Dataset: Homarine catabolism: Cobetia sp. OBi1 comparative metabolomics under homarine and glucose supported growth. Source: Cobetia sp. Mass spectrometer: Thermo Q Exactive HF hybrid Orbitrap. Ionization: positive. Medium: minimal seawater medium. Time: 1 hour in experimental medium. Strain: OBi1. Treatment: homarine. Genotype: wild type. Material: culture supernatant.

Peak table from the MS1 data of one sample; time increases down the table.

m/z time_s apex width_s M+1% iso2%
137.038 642 2.2e4 9 - -
150.103 642 1.9e4 10 - -
102.092 642 1.6e5 25 - -
197.097 642 1.3e5 14 - -
343.055 642 7.1e4 11 - -
238.123 642 4.5e4 16 - -
131.082 642 4.4e4 22 - -
570.084 642 4.0e4 21 - -
196.062 642 3.8e4 12 - -
248.137 642 2.7e4 10 - -
71.050 642 2.2e4 71 - -
199.094 642 2.1e4 7 - -
153.077 642 1.9e4 17 - -
213.074 644 3.2e4 12 - -
323.057 644 2.4e4 37 - -
353.142 644 2.0e4 8 - -
161.092 645 1.3e5 14 - -
144.066 645 9.5e4 13 - -
241.110 645 3.2e4 34 - -
278.066 645 2.1e4 10 - -
127.062 645 2.0e4 16 - -
283.009 645 2.0e4 10 - -
255.087 645 2.0e4 11 - -
72.045 645 1.9e4 18 - -
196.108 646 1.8e5 4 - -
187.123 646 7.0e4 5 22 -
133.061 646 5.3e4 19 - -
134.101 646 5.3e4 13 - -
140.037 646 2.5e4 98 - -
227.367 646 2.1e4 23 - -
396.917 646 2.1e4 72 - -
352.018 646 1.9e4 12 - -
247.166 646 1.9e4 21 - -
113.060 646 1.9e4 4 - -
198.060 647 3.2e4 15 - -
75.101 648 1.6e5 43 - -
149.082 648 2.3e4 49 - -
536.166 648 2.0e4 37 - -
106.066 649 2.6e4 15 - -
187.087 649 2.5e4 12 - -
